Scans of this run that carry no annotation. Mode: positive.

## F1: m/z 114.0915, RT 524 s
1. 114.0932,100
2. 113.0568,22

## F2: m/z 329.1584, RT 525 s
1. 329.1589,100
2. 97.1011,29
3. 282.2800,27
4. 258.2539,23
5. 149.0604,20
6. 98.9868,20
7. 155.0707,18
8. 137.0605,16
9. 270.2715,15
10. 327.1770,15
11. 309.2317,13
12. 111.0893,4
13. 327.2976,4

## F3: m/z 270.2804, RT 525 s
1. 270.2769,100
2. 251.1999,13
3. 158.1544,11
4. 154.8694,10
5. 99.0454,8
6. 266.1610,4

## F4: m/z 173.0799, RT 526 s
1. 173.0785,100
2. 97.0603,24

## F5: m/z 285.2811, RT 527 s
1. 285.2771,100
2. 257.2423,64
3. 144.0661,16
4. 267.1926,15
5. 276.2556,13
6. 177.0714,12
7. 177.1635,12
8. 268.1622,11
9. 117.0814,10
10. 258.2521,10
11. 197.1138,9
12. 275.2603,9
13. 167.1088,8
14. 225.1095,8
15. 182.0605,8
16. 260.0904,3
17. 256.9914,2

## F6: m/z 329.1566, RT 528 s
1. 173.1139,100
2. 195.1738,87
3. 207.1240,87
4. 99.0406,83
5. 289.0605,76
6. 189.1287,73
7. 201.0702,71
8. 291.3074,70
9. 181.0770,67
10. 311.2565,64
11. 269.1737,63
12. 327.1256,59
13. 327.2148,54
14. 269.2104,53
15. 229.1125,24

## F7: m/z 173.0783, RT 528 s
1. 173.0783,100
2. 172.0912,14
3. 172.1686,8

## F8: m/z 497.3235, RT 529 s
1. 497.3210,100
2. 495.2523,6
3. 457.3407,5
4. 435.3578,4
5. 203.1374,4
6. 167.1438,4
7. 205.0841,3
8. 98.9818,3
9. 255.2290,3
10. 270.2358,3
11. 165.1632,3
12. 176.1130,3
13. 312.1993,3
14. 285.3066,3
15. 251.1731,3
16. 431.3621,3
17. 325.3669,3
18. 446.4044,3
19. 87.0445,2
20. 263.1381,2
21. 494.3727,2
22. 363.1866,2

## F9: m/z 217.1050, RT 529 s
1. 217.1005,100
2. 217.1916,14
3. 216.1432,12
4. 217.1604,9

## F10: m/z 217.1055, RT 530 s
1. 217.1067,100
2. 116.0716,11
3. 215.2162,11

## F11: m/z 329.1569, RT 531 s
1. 329.1588,100
2. 270.2791,19
3. 276.2105,17
4. 197.0724,11
5. 137.0977,11
6. 282.0829,10
7. 253.1123,10
8. 327.2408,9
9. 113.1299,9
10. 249.8874,9
11. 272.2634,8
12. 183.0606,8
13. 311.2162,8
14. 313.2438,7
15. 283.1429,7
16. 133.0994,7
17. 288.1473,6
18. 211.1315,3

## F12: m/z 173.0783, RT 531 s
1. 173.0776,100
2. 173.0947,55
3. 172.1740,26

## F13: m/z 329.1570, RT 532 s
1. 329.1548,100
2. 255.1238,23
3. 137.0056,21
4. 183.1259,15
5. 198.0825,15
6. 283.1536,15
7. 309.2112,14
8. 286.0470,12
9. 327.2493,12
10. 99.0783,11
11. 270.2927,8
12. 293.1751,8
13. 311.2178,7
14. 282.7852,6
15. 287.2890,6

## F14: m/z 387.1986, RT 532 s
1. 387.2016,100
2. 368.3811,26
3. 385.1824,24
4. 173.1331,24
5. 121.1075,24
6. 255.1211,21
7. 196.0712,18
8. 197.1118,18
9. 385.2585,18
10. 97.0628,17
11. 221.0738,16
12. 326.2302,16
13. 283.0056,15
14. 309.2039,15
15. 195.1012,14
16. 95.0841,12
17. 285.1315,12
18. 327.1943,10
19. 341.1917,10
20. 343.1568,10
21. 327.2565,9
22. 382.7277,9

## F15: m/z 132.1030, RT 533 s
1. 132.1015,100
2. 86.0965,50
3. 87.0981,35
4. 121.9647,27
5. 115.0790,26

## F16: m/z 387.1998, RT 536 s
1. 385.2550,100
2. 385.1847,78
3. 183.0692,55
4. 97.0976,47
5. 351.3675,47
6. 315.0644,37
7. 328.2215,37
8. 341.2010,35
9. 315.2137,33
10. 239.1244,33
11. 219.1169,31
12. 293.1441,31
13. 179.1026,30
14. 385.1236,29
15. 268.1871,23
16. 385.2937,22
17. 328.0841,21

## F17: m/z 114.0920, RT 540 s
1. 114.0922,100
2. 113.0794,15

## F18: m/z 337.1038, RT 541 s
1. 337.1011,100
2. 321.3161,17
3. 335.2197,13
4. 170.1602,11
5. 335.1794,10
6. 95.0842,9
7. 216.1024,9
8. 226.2299,9
9. 100.0777,8
10. 277.1856,8
11. 291.2798,7
12. 277.1136,6
13. 209.1892,6
14. 165.1658,5
15. 320.3142,4
16. 153.0893,3

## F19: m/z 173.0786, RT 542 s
1. 173.0794,100
2. 130.1229,13

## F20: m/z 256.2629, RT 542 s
1. 256.2617,100
2. 237.2310,21
3. 239.1414,13
4. 240.2277,12

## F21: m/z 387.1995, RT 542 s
1. 387.2001,100
2. 385.2557,54
3. 385.1922,21
4. 109.0995,19
5. 253.0992,18
6. 239.1316,18
7. 349.2031,17
8. 306.1693,16
9. 243.1984,14
10. 385.3445,14
11. 321.2081,14
12. 163.1191,13
13. 186.0681,13
14. 255.1163,12
15. 353.2339,11
16. 311.1839,10
17. 197.1131,9
18. 231.2131,9
19. 369.3127,8
20. 368.2715,7
21. 279.0764,3

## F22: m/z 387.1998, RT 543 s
1. 387.1949,100
2. 385.2610,58
3. 155.0713,23
4. 249.1819,22
5. 263.2289,22
6. 203.1774,20
7. 177.1651,20
8. 368.3902,19
9. 83.0861,19
10. 176.1603,18
11. 223.1265,18
12. 228.1823,18
13. 267.1698,16
14. 85.0633,14
15. 322.3122,13
16. 229.1460,12
17. 166.0854,12
18. 297.2044,12
19. 125.0901,10
20. 338.1646,9
21. 338.2039,7

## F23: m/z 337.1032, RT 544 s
1. 337.1002,100
2. 152.1073,15
3. 207.2147,13
4. 212.1966,12
5. 87.0445,11
6. 95.0864,11
7. 321.3182,10
8. 123.1188,10
9. 169.0844,10
10. 105.0732,10
11. 151.1076,9
12. 96.0424,9
13. 125.0542,8
14. 291.1910,8
15. 225.0715,8
16. 335.1703,7
17. 263.1091,7
18. 303.3044,7
19. 142.1202,7
20. 256.2534,6
21. 179.1735,5
22. 254.2514,4

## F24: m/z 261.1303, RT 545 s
1. 147.0790,100
2. 243.1396,64
3. 172.0402,19

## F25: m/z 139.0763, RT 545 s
1. 139.0752,100
2. 112.0463,23

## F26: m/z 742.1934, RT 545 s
1. 299.0635,100
2. 503.1094,68
3. 429.0889,42
4. 504.1090,34
5. 300.0609,33
6. 505.1069,28
7. 430.0866,16
8. 239.0955,14
9. 301.0648,14
10. 355.0723,12
11. 359.0281,11
12. 431.0857,10
13. 415.0377,10
14. 344.9709,9
15. 295.1033,9
16. 360.0301,9
17. 283.0485,8
18. 221.0855,8
19. 167.0526,8
20. 117.0913,7
21. 282.0577,6
22. 285.0150,6

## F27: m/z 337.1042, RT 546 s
1. 337.1080,100
2. 321.3118,24
3. 335.1886,18
4. 151.1237,16
5. 296.3416,14
6. 181.1235,13
7. 279.1239,13
8. 238.1551,12
9. 255.2515,11
10. 278.1443,10
11. 299.2014,10
12. 335.2296,9
13. 139.0724,4

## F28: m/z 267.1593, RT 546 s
1. 267.1571,100
2. 159.1146,16
3. 109.0652,14
4. 231.1369,12
5. 207.1322,12
6. 191.1122,10
7. 113.0621,9
8. 251.1646,9
9. 149.0931,9
10. 211.1237,8
11. 179.9595,2

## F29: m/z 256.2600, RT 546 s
1. 256.2639,100
2. 170.0914,22
3. 125.0624,21
4. 143.1086,18
5. 171.1409,17
6. 237.1424,15
7. 153.0956,12
8. 196.1178,12
9. 211.0986,12

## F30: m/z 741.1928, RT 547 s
1. 299.0616,100
2. 503.1099,46
3. 300.0657,38
4. 429.0879,36
5. 355.0686,34
6. 359.0319,32
7. 504.1039,27
8. 239.0958,27
9. 301.0607,13
10. 415.0380,12
11. 505.1065,12
12. 281.0499,12
13. 225.0423,12
14. 341.0204,12
15. 360.0256,10
16. 221.0834,10
17. 431.0746,10
18. 285.0079,9
19. 295.1033,8
20. 283.0370,8
21. 356.0759,8
22. 430.1011,7

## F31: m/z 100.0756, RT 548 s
1. 100.0764,100
2. 100.1094,16

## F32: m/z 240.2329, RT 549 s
1. 240.2356,100
2. 163.1116,28
3. 183.0955,23
4. 101.0588,14
5. 163.0694,12
6. 181.1228,8

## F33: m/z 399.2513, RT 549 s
1. 299.1637,100
2. 399.2478,56
3. 100.0736,26
4. 199.0772,20
5. 339.2190,20
6. 126.0998,18
7. 113.0603,18
8. 109.1025,16
9. 243.1106,15
10. 300.1652,15
11. 308.0163,4

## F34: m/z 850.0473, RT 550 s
1. 808.0011,100
2. 850.0472,44
3. 809.0024,16
4. 675.9828,9
5. 810.0145,4
6. 563.9670,4
7. 695.9888,3
8. 543.9623,3
9. 451.9536,3
10. 245.9360,3
11. 655.9708,3
12. 359.9461,2
13. 431.9455,2
14. 319.9374,2
15. 583.9750,2
16. 339.9397,2
17. 635.9655,2
18. 175.9862,1
19. 523.9481,1
20. 248.9214,1
21. 254.9698,1
22. 388.9956,1

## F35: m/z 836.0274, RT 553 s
1. 836.0365,100
2. 808.0001,28
3. 175.1316,27
4. 255.2275,22
5. 299.9359,20
6. 471.9615,19
7. 176.1380,17
8. 543.9603,16
9. 675.9788,14
10. 249.1731,14
11. 320.2303,14
12. 185.9447,13
13. 297.2688,13
14. 117.0926,13
15. 395.2771,13
16. 115.0744,13
17. 646.4062,13
18. 233.1775,12
19. 119.1082,12
20. 564.9572,11
21. 197.1123,11
22. 231.2019,10

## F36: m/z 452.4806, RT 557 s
1. 452.4778,100
2. 226.2189,5
3. 183.1356,4
4. 109.0824,4
5. 227.2188,4
6. 280.2361,4
7. 201.1932,3
8. 394.3680,3
9. 304.2798,3
10. 316.0779,3
11. 355.2506,3
12. 303.0579,3
13. 256.2680,3
14. 203.1166,3
15. 200.1985,2
16. 448.2308,2

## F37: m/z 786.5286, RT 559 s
1. 124.0881,100
2. 663.4573,83
3. 495.2640,22
4. 439.2077,20
5. 664.4498,18
6. 551.3230,16
7. 125.0880,15
8. 383.1414,13
9. 665.4768,12
10. 784.6380,12
11. 117.0919,12
12. 783.6620,11
13. 123.0918,11
14. 786.5328,7
15. 593.3768,6
16. 496.2655,6
17. 115.1146,6
18. 305.1302,5
19. 277.2137,5
20. 507.3770,5
21. 607.3957,5
22. 175.1349,5

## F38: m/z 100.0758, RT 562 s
1. 100.0762,100
2. 100.1137,14

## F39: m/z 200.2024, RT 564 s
1. 200.1996,100
2. 169.0511,32
3. 160.0884,12

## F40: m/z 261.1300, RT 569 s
1. 127.0770,100
2. 216.1458,38
3. 183.1071,23

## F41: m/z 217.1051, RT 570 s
1. 217.1041,100
2. 216.0917,13
3. 217.1928,11
4. 217.0746,10
5. 216.0726,9
6. 217.1701,2

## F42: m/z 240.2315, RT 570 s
1. 240.2352,100
2. 123.1158,11
3. 140.0701,11
4. 223.1310,10
5. 183.1709,9
6. 221.1277,7
7. 139.0736,7
8. 205.0790,6
9. 163.0725,5

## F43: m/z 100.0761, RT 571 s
1. 100.0747,100
2. 100.1160,36
3. 99.0506,4
4. 100.2324,4

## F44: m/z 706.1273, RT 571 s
1. 579.9781,100
2. 283.2633,52
3. 269.2480,31
4. 253.2147,25
5. 109.0673,24
6. 117.0954,24
7. 706.1183,21
8. 664.0912,20
9. 396.4280,18
10. 185.1372,18
11. 703.5094,17
12. 408.3103,15
13. 245.9958,15
14. 226.9078,15
15. 255.2287,15
16. 271.2802,14
17. 511.3312,14
18. 319.7761,14
19. 203.1635,14
20. 429.3237,14
21. 522.4200,13
22. 102.0960,13

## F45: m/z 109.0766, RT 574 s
1. 109.0774,100

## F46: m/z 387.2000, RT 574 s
1. 387.1990,100
2. 385.2511,22
3. 133.1022,18
4. 223.0559,18
5. 309.2135,14
6. 124.0826,14
7. 113.0589,13
8. 299.0651,12
9. 225.0434,11
10. 256.1571,11
11. 329.0142,11
12. 385.3455,11
13. 371.2189,10
14. 339.3453,9
15. 341.1906,8
16. 380.2632,7
17. 130.0939,3

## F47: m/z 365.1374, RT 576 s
1. 87.0443,100
2. 127.0754,76
3. 123.0393,52
4. 233.1760,47
5. 149.0275,46
6. 363.2014,44
7. 227.0822,39
8. 305.2626,39
9. 250.1256,38
10. 258.2275,36
11. 363.1392,36
12. 346.2241,27

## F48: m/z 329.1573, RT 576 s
1. 329.1564,100
2. 327.2508,49
3. 167.1159,39
4. 253.1430,36
5. 213.1170,33
6. 111.0425,33
7. 286.0698,31
8. 310.2038,31
9. 109.1000,27
10. 193.1571,27
11. 223.1417,25
12. 227.1659,24
13. 137.1007,21
14. 291.1909,21
15. 265.2001,21
16. 193.1255,19
17. 235.1193,19
18. 177.0882,17
19. 211.0884,16
20. 327.2057,14

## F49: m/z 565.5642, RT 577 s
1. 282.2796,100
2. 565.5620,67
3. 310.3148,56
4. 283.2830,23
5. 299.3029,17
6. 327.3370,16
7. 309.3336,13
8. 281.2982,13
9. 311.3372,11
10. 549.3925,9
11. 563.4984,9
12. 87.0464,8
13. 165.1645,8
14. 331.1817,8
15. 313.2742,7
16. 221.1845,7
17. 319.3317,6
18. 551.5698,6
19. 285.2530,6
20. 488.3501,6
21. 410.2625,5
22. 97.0633,5

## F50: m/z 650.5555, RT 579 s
1. 650.5461,100
2. 334.2707,19
3. 402.3338,18
4. 175.1510,16
5. 95.0803,13
6. 296.2971,12
7. 433.3458,12
8. 165.1301,12
9. 282.2766,12
10. 149.1304,11
11. 328.3437,11
12. 123.0850,11
13. 273.1971,11
14. 181.1228,11
15. 125.0978,10
16. 403.3427,10
17. 269.2431,10
18. 647.4315,9
19. 105.0679,9
20. 142.0876,8
21. 183.1365,8
22. 170.9983,7

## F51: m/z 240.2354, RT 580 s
1. 223.1658,100
2. 163.0766,93
3. 177.1305,63
4. 133.0850,53
5. 223.1311,51
6. 212.1091,49
7. 165.0939,37
8. 238.2158,19

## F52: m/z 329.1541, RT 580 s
1. 329.1566,100
2. 311.1711,26
3. 271.2863,23
4. 215.1263,21
5. 256.1280,19
6. 309.1769,19
7. 305.9719,18
8. 109.0601,18
9. 121.1048,17
10. 265.2574,17
11. 283.1553,16
12. 327.2122,16
13. 263.8913,15
14. 327.1481,15
15. 169.1150,11
16. 176.9845,9
17. 270.2755,5

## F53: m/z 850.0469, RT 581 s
1. 808.0007,100
2. 850.0464,58
3. 809.0009,22
4. 675.9827,12
5. 655.9822,9
6. 299.9269,6
7. 583.9764,6
8. 117.0932,4
9. 319.9391,4
10. 523.9707,4
11. 543.9612,4
12. 564.9567,4
13. 563.9587,3
14. 291.2209,3
15. 173.9906,2
16. 248.9074,2
17. 317.9431,2
18. 236.9779,2
19. 431.9332,2
20. 221.9493,2
21. 240.0998,2
22. 524.9587,2

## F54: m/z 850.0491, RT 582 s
1. 807.9988,100
2. 850.0439,71
3. 809.0059,21
4. 675.9864,9
5. 563.9728,6
6. 543.9663,6
7. 676.9802,4
8. 175.1317,4
9. 203.1383,4
10. 523.9766,4
11. 471.9620,4
12. 431.9465,3
13. 349.2560,3
14. 810.0133,3
15. 583.9871,3
16. 655.9901,3
17. 371.1006,3
18. 227.9250,3
19. 299.2626,2
20. 483.3493,2
21. 693.9776,2
22. 291.2380,2

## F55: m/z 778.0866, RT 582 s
1. 693.9885,100
2. 778.0847,39
3. 736.0403,27
4. 694.9969,15
5. 561.9716,10
6. 409.9460,8
7. 429.9473,8
8. 541.9742,5
9. 349.2541,4
10. 737.0509,4
11. 389.9401,4
12. 254.9719,3
13. 357.9398,3
14. 399.9644,3
15. 469.9660,3
16. 269.9459,3
17. 249.1497,3
18. 522.0040,3
19. 449.9568,3
20. 225.9274,3
21. 241.9564,3
22. 297.9460,3

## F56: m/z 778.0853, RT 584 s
1. 693.9926,100
2. 778.0831,33
3. 736.0445,17
4. 694.9966,14
5. 281.2529,10
6. 561.9683,8
7. 449.9673,6
8. 469.9765,6
9. 429.9572,6
10. 355.9486,5
11. 175.9879,5
12. 317.9277,5
13. 115.0753,5
14. 235.9724,5
15. 231.1609,4
16. 338.9234,4
17. 115.1142,4
18. 300.9709,4
19. 267.2345,4
20. 409.9332,4
21. 695.9978,3
22. 246.9386,3

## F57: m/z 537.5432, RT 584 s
1. 282.2821,100
2. 281.2976,42
3. 283.2851,34
4. 299.3137,17
5. 300.3056,14
6. 520.4496,13
7. 270.2619,10
8. 241.2156,10
9. 310.3128,10
10. 520.5010,10
11. 266.9961,10
12. 493.4802,9
13. 271.2685,9
14. 430.9588,8
15. 284.2909,8
16. 286.0099,8
17. 229.1823,8
18. 256.2526,8
19. 254.2439,7
20. 535.5219,7
21. 355.0673,7
22. 489.8117,7

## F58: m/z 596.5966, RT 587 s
1. 596.5920,100
2. 578.5887,56
3. 593.5158,43
4. 594.5126,35
5. 312.3232,29
6. 579.5914,29
7. 284.2924,27
8. 310.3083,22
9. 294.3195,17
10. 295.2595,17
11. 330.3267,15
12. 340.0357,14
13. 594.6102,13
14. 169.1294,12
15. 282.3139,12
16. 328.3420,12
17. 309.3216,12
18. 511.3674,12
19. 593.4690,12
20. 296.2974,11
21. 299.2052,11
22. 343.3141,11

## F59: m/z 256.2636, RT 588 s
1. 197.1179,100
2. 181.0896,95
3. 112.0496,92
4. 179.1026,82
5. 139.0820,81
6. 209.2048,81
7. 141.0896,77
8. 221.0979,53
9. 226.0749,52
10. 77.0290,26

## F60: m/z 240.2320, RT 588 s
1. 240.2297,100
2. 221.1201,23
3. 164.0785,23
4. 163.1125,18
5. 95.0790,17
6. 198.0591,17
7. 163.0735,16
8. 200.2003,13
9. 99.0785,11
10. 223.1376,9
11. 135.9616,5

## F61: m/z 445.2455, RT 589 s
1. 445.2409,100
2. 443.3361,51
3. 409.3889,51
4. 399.2356,37
5. 335.2463,28
6. 342.1927,25
7. 267.1699,24
8. 151.1459,23
9. 177.1554,23
10. 211.1326,22
11. 305.1925,22
12. 443.4914,21
13. 265.0684,20
14. 273.2480,20
15. 227.1428,20
16. 285.2518,19
17. 121.0998,18
18. 293.2018,18
19. 443.1847,16
20. 181.1166,15
21. 312.0554,14
22. 425.4387,11

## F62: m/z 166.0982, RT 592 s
1. 166.0974,100
2. 124.0858,25
3. 125.0909,13
4. 125.0718,12
5. 111.0569,11
6. 149.0752,10

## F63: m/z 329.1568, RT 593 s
1. 327.2444,100
2. 143.1015,94
3. 197.0780,85
4. 268.1664,82
5. 269.1716,81
6. 313.1692,66
7. 270.2821,57
8. 281.8799,57
9. 252.2291,56
10. 255.1162,55
11. 312.1695,50
12. 271.2053,48
13. 173.0924,45
14. 282.8126,41
15. 310.3214,40

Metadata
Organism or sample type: Homo sapiens
Mass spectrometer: maXis
Preparation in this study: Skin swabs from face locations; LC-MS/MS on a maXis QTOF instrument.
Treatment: Colgate facial cleanser
Material: facial skin swab
Time: day 1, 8 hours after first use
Dataset: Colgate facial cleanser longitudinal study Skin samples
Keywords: Facial cleanser, skin, temporal
